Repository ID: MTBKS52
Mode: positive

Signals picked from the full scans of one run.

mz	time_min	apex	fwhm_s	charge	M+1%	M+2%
184.986	15.86	5.8e1	6	-	-	-
641.529	15.86	2.3e1	4	-	-	-
726.630	15.86	1.8e1	9	-	-	-
504.410	15.86	1.8e1	5	-	-	-
604.536	15.87	7.0e1	10	-	-	-
144.984	15.87	6.0e1	59	-	-	-
485.312	15.87	5.4e1	10	-	-	-
623.577	15.87	5.1e1	9	-	-	-
534.457	15.87	5.0e1	7	-	-	-
676.618	15.87	4.4e1	7	-	-	-
631.532	15.87	3.4e1	7	-	-	-
675.599	15.87	2.8e1	6	-	-	-
601.500	15.87	2.7e1	5	-	-	-
171.146	15.87	1.3e1	7	-	-	-
616.540	15.88	5.2e1	5	-	-	-
617.529	15.88	3.6e1	6	-	-	-
145.956	15.88	3.4e1	9	-	-	-
645.563	15.88	3.0e1	5	-	-	-
612.612	15.88	2.0e1	6	-	-	-
632.553	15.89	7.6e1	5	-	-	-
648.589	15.89	7.4e1	23	-	-	-
624.590	15.89	6.3e1	12	-	-	-
510.467	15.89	4.7e1	11	-	-	-
380.185	15.89	3.7e1	4	-	-	-
555.513	15.89	3.3e1	5	-	-	-
532.438	15.89	3.0e1	3	-	-	-
734.690	15.89	1.9e1	4	-	-	-
582.548	15.90	6.2e1	10	-	-	-
522.473	15.90	4.4e1	6	-	-	-
617.524	15.90	3.7e1	4	-	-	-
549.477	15.90	3.6e1	3	-	-	-
692.630	15.90	3.0e1	4	-	-	-
542.522	15.90	3.0e1	6	-	-	-
471.314	15.90	2.3e1	5	-	-	-
699.594	15.90	1.6e1	5	-	-	-
129.985	15.90	1.2e1	4	-	-	-
614.517	15.91	4.4e1	7	-	-	-
146.982	15.91	3.9e1	6	-	-	-
544.448	15.91	2.7e1	13	-	-	-
229.133	15.91	2.0e1	4	-	-	-
615.502	15.91	1.9e1	4	-	-	-
658.575	15.92	5.5e1	30	-	-	-
674.595	15.92	4.7e1	12	-	-	-
621.562	15.92	4.7e1	10	-	-	-
690.629	15.92	3.7e1	9	-	-	-
484.456	15.92	3.1e1	8	-	-	-
494.439	15.92	2.4e1	4	-	-	-
685.584	15.92	1.9e1	3	-	-	-
301.134	15.92	1.7e1	5	-	-	-
142.993	15.92	1.7e1	3	-	-	-
548.474	15.92	6.0e1	21	-	-	-
593.532	15.92	5.0e1	12	-	-	-
551.501	15.92	3.8e1	5	-	-	-
645.554	15.92	3.2e1	6	-	-	-
273.153	15.92	2.2e1	7	-	-	-
571.437	15.92	1.4e1	7	-	-	-
397.269	15.93	5.5e1	6	-	-	-
619.541	15.93	3.7e1	19	-	-	-
182.958	15.93	3.4e1	4	-	-	-
706.648	15.93	3.2e1	5	-	-	-
338.330	15.93	3.1e1	4	-	-	-
595.544	15.94	4.9e1	13	-	-	-
534.464	15.94	4.3e1	5	-	-	-
633.568	15.94	4.1e1	7	-	-	-
649.582	15.94	4.1e1	4	-	-	-
704.639	15.94	3.6e1	4	-	-	-
629.542	15.94	2.8e1	8	-	-	-
182.185	15.94	1.5e1	3	-	-	-
616.529	15.95	6.1e1	24	-	-	-
602.519	15.95	6.0e1	16	-	-	-
635.567	15.95	4.4e1	9	-	-	-
704.622	15.95	3.3e1	4	-	-	-
586.489	15.95	2.6e1	3	-	-	-
687.607	15.95	2.2e1	6	-	-	-
103.960	15.95	1.7e1	8	-	-	-
170.092	15.95	1.5e1	4	-	-	-
472.468	15.95	1.2e1	4	-	-	-
562.488	15.96	6.5e1	3	-	-	-
650.602	15.96	5.9e1	13	-	-	-
524.475	15.96	5.9e1	13	-	-	-
652.605	15.96	4.8e1	4	-	-	-
646.579	15.97	6.1e1	13	-	-	-
186.980	15.97	3.3e1	9	-	-	-
520.457	15.97	2.9e1	4	-	-	-
677.622	15.97	2.1e1	4	-	-	-
567.521	15.97	5.0e1	12	-	-	-
656.553	15.97	4.2e1	7	-	-	-
508.455	15.97	4.0e1	6	-	-	-
146.981	15.97	2.6e1	4	-	-	-
223.984	15.97	2.2e1	6	-	-	-
630.545	15.98	6.2e1	8	-	-	-
633.556	15.98	3.5e1	7	-	-	-
506.431	15.98	3.3e1	14	-	-	-
617.376	15.98	2.7e1	4	-	-	-
229.132	15.98	2.4e1	7	-	-	-
492.414	15.98	2.0e1	6	-	-	-
568.528	15.99	7.1e1	4	-	-	-
510.459	15.99	4.4e1	7	-	-	-
140.996	15.99	4.0e1	7	-	-	-
663.609	15.99	3.9e1	10	-	-	-
700.617	15.99	3.6e1	10	-	-	-
558.462	15.99	2.9e1	5	-	-	-
706.660	15.99	2.5e1	3	-	-	-
671.569	15.99	2.0e1	6	-	-	-
499.466	15.99	2.0e1	3	-	-	-
568.540	16.00	7.4e1	8	-	-	-
413.249	16.00	4.2e1	7	-	-	-
680.647	16.00	4.0e1	13	-	-	-
603.511	16.00	3.3e1	5	-	-	-
533.434	16.00	2.2e1	3	-	-	-
102.130	16.00	2.0e1	13	-	-	-
495.435	16.00	1.7e1	9	-	-	-
441.279	16.01	5.5e1	8	-	-	-
652.620	16.01	5.2e1	5	-	-	-
522.460	16.01	4.9e1	16	-	-	-
228.191	16.01	4.6e1	3	-	-	-
628.524	16.01	4.5e1	9	-	-	-
595.556	16.01	4.4e1	13	-	-	-
642.544	16.01	4.4e1	5	-	-	-
600.515	16.01	4.3e1	7	-	-	-
338.322	16.01	2.3e1	2	-	-	-
265.951	16.01	1.7e1	4	-	-	-
103.963	16.01	1.7e1	6	-	-	-
349.257	16.02	6.6e1	3	-	-	-
632.557	16.02	6.1e1	5	-	-	-
661.585	16.02	3.9e1	8	-	-	-
678.627	16.02	3.9e1	3	-	-	-
275.266	16.02	2.7e1	5	-	-	-
720.666	16.02	2.6e1	6	-	-	-
427.253	16.02	2.5e1	3	-	-	-
310.918	16.02	2.5e1	4	-	-	-
714.618	16.02	2.4e1	5	-	-	-
745.676	16.02	1.5e1	4	-	-	-
466.392	16.02	1.3e1	6	-	-	-
540.509	16.02	5.4e1	5	-	-	-
565.509	16.02	5.1e1	6	-	-	-
664.610	16.02	4.9e1	4	-	-	-
294.279	16.02	4.1e1	5	-	-	-
631.547	16.02	3.6e1	4	-	-	-
509.453	16.02	2.5e1	5	-	-	-
708.649	16.02	2.5e1	6	-	-	-
587.488	16.02	2.0e1	5	-	-	-
514.490	16.02	1.7e1	5	-	-	-
644.558	16.03	5.7e1	21	-	-	-
574.491	16.03	5.7e1	6	-	-	-
143.962	16.03	5.0e1	7	-	-	-
623.583	16.03	4.5e1	5	-	-	-
643.542	16.03	3.1e1	7	-	-	-
639.603	16.03	3.0e1	11	-	-	-
523.472	16.03	2.2e1	8	-	-	-
715.145	16.03	1.8e1	4	-	-	-
583.556	16.04	4.2e1	5	-	-	-
682.585	16.04	2.7e1	4	-	-	-
537.487	16.04	2.5e1	5	-	-	-
521.439	16.04	2.3e1	3	-	-	-
640.514	16.04	2.3e1	4	-	-	-
676.625	16.05	4.7e1	5	-	-	-
675.608	16.05	3.6e1	8	-	-	-
659.568	16.05	3.3e1	10	-	-	-
182.961	16.05	2.9e1	15	-	-	-
596.563	16.06	6.7e1	33	-	-	-
602.519	16.06	5.9e1	10	-	-	-
688.624	16.06	4.0e1	8	-	-	-
665.613	16.07	3.2e1	4	-	-	-
615.511	16.07	3.1e1	10	-	-	-
186.138	16.07	1.6e1	3	-	-	-
553.520	16.08	4.4e1	7	-	-	-
526.493	16.08	3.9e1	6	-	-	-
684.585	16.08	3.0e1	4	-	-	-
716.617	16.08	2.3e1	5	-	-	-
158.967	16.08	1.7e1	3	-	-	-
265.957	16.08	1.6e1	3	-	-	-
143.965	16.08	4.5e1	6	-	-	-
714.629	16.08	2.2e1	6	-	-	-
728.638	16.08	2.1e1	7	-	-	-
383.266	16.08	2.1e1	9	-	-	-
468.419	16.08	1.9e1	5	-	-	-
636.588	16.09	7.6e1	25	-	-	-
678.638	16.09	5.4e1	6	-	-	-
692.631	16.09	4.7e1	9	-	-	-
565.506	16.09	4.7e1	5	-	-	-
112.521	16.09	2.3e1	9	-	-	-
625.613	16.09	2.3e1	5	-	-	-
648.586	16.10	7.3e1	17	-	-	-
577.500	16.10	4.7e1	6	-	-	-
553.505	16.10	3.6e1	6	-	-	-
657.567	16.10	2.7e1	4	-	-	-
511.472	16.10	2.5e1	3	-	-	-
703.635	16.10	2.1e1	10	-	-	-
673.610	16.10	1.7e1	3	-	-	-
715.640	16.10	1.6e1	4	-	-	-
660.585	16.11	5.4e1	5	-	-	-
581.546	16.11	4.4e1	6	-	-	-
746.684	16.11	1.7e1	4	-	-	-
588.508	16.12	5.5e1	11	-	-	-
642.538	16.12	4.8e1	4	-	-	-
508.444	16.12	4.2e1	13	-	-	-
631.549	16.12	3.6e1	5	-	-	-
140.995	16.12	3.1e1	6	-	-	-
670.573	16.12	3.0e1	18	-	-	-
